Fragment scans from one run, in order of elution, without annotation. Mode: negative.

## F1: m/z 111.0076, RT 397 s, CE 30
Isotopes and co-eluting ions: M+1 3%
111.008(17)
83.013(100)
55.018(25)

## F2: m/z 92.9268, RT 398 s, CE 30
92.927(100)
91.253(1)
75.360(1)

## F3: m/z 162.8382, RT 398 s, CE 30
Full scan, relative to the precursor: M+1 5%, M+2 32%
162.838(100)
119.049(1)
103.002(1)

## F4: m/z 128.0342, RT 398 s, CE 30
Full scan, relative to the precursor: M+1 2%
128.034(100)
82.029(2)

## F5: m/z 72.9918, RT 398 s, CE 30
72.992(100)
50.569(2)

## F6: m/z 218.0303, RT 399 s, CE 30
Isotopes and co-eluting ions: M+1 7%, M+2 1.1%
100.003(52)
72.992(100)

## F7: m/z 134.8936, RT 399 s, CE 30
134.894(100)
99.925(2)

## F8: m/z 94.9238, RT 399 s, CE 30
94.924(100)
79.956(1)
76.969(2)

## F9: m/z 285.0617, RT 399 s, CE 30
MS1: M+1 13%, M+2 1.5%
285.062(100)
165.018(1)
163.039(2)
153.018(49)
152.011(58)
151.039(2)
109.028(11)
108.020(36)

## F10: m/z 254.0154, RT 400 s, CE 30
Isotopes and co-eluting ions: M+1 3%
217.850(15)
61.987(100)

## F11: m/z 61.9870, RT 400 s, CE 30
61.987(100)

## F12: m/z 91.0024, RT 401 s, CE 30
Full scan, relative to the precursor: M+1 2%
76.458(95)
63.779(96)
58.293(100)

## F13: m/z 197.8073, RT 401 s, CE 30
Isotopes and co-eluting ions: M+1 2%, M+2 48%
197.807(100)
162.838(94)
160.841(35)

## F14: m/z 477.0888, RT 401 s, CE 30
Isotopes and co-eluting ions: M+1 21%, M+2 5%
285.062(100)
153.018(20)
152.011(22)
109.028(2)
108.021(9)

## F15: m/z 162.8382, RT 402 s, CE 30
162.838(100)
61.987(5)

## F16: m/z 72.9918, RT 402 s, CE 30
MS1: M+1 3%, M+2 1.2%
72.992(100)
63.812(2)
57.482(2)

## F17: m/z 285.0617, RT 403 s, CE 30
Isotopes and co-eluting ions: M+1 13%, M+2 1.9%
285.062(100)
163.039(2)
153.018(43)
152.011(54)
151.039(2)
109.028(7)
108.021(28)

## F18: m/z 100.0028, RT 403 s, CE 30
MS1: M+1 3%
72.992(100)

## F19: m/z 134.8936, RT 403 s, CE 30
134.894(100)
98.404(15)
83.338(16)
75.007(33)
58.643(15)
55.336(14)
51.614(13)

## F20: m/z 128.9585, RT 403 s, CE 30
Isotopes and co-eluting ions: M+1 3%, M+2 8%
83.549(67)
80.598(57)
67.018(100)
63.464(59)
57.033(58)
53.150(57)

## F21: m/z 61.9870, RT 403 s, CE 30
61.987(100)

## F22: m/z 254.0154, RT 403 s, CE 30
217.710(100)
170.044(56)
77.356(33)
64.230(32)
54.305(35)
53.271(35)

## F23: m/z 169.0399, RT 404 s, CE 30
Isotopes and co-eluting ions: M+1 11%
169.082(1)
169.075(1)
169.066(1)
169.040(100)
169.013(1)
169.006(1)

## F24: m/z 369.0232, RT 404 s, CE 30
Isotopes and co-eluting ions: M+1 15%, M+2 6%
285.062(100)
215.228(10)
153.018(14)
152.011(19)
108.021(7)

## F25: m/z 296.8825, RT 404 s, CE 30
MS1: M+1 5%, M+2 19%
128.959(100)

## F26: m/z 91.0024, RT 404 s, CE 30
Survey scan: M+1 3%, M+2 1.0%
65.843(100)

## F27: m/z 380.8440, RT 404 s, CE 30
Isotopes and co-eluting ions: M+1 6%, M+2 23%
128.959(100)

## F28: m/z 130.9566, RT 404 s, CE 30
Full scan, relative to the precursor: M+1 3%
124.152(100)
103.666(80)
92.649(88)
82.980(86)
65.889(83)

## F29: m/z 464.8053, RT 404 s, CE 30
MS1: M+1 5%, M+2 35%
212.920(3)
128.958(100)
96.959(3)

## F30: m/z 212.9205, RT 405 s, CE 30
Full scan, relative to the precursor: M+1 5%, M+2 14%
191.945(4)
185.035(11)
149.116(4)
128.958(100)
108.125(3)
64.969(5)

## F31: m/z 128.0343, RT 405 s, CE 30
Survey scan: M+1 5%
128.034(100)
82.029(1)

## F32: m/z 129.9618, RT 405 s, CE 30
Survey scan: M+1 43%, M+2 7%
120.458(100)
112.999(85)
104.063(83)
57.448(92)
55.496(84)
54.801(92)

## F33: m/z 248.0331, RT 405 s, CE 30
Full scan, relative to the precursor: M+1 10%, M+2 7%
164.071(100)
147.044(19)
72.008(4)

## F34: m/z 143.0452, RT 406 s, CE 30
124.021(100)
87.882(63)
87.055(69)
71.012(95)
67.889(67)

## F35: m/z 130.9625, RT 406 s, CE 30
105.111(80)
97.399(85)
68.281(100)

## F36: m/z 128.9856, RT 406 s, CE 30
97.100(100)
53.786(98)

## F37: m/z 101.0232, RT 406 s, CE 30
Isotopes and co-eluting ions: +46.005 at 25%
87.759(95)
73.028(100)
68.856(98)

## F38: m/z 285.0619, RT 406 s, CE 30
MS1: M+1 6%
285.063(100)
250.122(4)
153.018(48)
152.011(65)
109.028(6)
108.020(39)
52.049(4)
50.990(4)

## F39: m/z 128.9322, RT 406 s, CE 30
122.758(83)
101.621(100)
95.079(88)
79.912(82)

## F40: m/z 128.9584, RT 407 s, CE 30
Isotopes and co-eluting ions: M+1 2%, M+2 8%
122.999(93)
71.097(89)
69.832(100)

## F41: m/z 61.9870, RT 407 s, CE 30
61.987(100)

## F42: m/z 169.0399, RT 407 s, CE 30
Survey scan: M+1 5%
169.040(100)
81.011(1)
66.038(1)
60.967(1)

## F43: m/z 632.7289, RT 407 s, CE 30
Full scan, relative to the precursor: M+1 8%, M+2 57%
296.882(13)
212.921(6)
128.958(100)

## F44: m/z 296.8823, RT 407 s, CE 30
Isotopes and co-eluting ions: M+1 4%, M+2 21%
128.958(100)

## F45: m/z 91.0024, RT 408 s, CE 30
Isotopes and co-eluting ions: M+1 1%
62.473(100)
61.662(79)
51.309(85)

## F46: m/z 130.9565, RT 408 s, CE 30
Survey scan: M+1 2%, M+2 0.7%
58.859(100)
52.859(59)

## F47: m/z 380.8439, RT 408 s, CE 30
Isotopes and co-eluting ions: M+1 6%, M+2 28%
213.256(2)
128.959(100)

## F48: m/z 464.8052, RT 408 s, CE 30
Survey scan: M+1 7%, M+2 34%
212.921(5)
128.959(100)

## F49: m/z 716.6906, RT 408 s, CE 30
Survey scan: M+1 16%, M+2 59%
380.845(4)
296.883(22)
212.921(9)
128.959(100)

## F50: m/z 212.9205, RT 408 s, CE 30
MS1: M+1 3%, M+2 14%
128.959(100)

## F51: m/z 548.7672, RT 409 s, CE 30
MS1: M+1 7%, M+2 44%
296.883(9)
212.921(7)
128.958(100)

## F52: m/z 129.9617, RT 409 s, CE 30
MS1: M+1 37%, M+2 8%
123.540(84)
118.944(91)
117.646(100)
80.392(83)
76.053(77)
59.371(91)

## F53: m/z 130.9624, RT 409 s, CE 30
65.715(89)
52.430(100)

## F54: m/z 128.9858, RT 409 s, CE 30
116.325(87)
104.511(100)
85.028(86)
56.916(95)

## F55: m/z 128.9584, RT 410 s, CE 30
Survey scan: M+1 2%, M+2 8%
93.689(97)
55.796(100)

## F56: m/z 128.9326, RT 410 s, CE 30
102.778(86)
92.755(100)
80.776(82)
51.566(87)

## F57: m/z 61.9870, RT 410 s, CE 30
61.987(100)

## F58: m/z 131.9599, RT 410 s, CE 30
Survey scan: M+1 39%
129.057(54)
128.165(53)
114.087(53)
113.079(60)
76.081(57)
66.970(62)
66.965(100)
64.091(61)
58.023(54)
52.041(53)

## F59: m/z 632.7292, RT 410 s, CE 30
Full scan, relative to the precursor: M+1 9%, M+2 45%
296.883(16)
212.921(7)
128.958(100)

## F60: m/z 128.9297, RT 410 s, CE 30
120.970(87)
77.615(90)
70.844(90)
52.646(100)

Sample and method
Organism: Arabidopsis thaliana
Mass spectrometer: Thermo Q Exactive HF hybrid Orbitrap
Preparation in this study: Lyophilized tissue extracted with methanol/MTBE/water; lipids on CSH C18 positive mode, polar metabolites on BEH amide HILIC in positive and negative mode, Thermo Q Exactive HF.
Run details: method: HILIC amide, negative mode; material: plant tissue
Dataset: Arabidopsis Nit1 knockout metabolomics
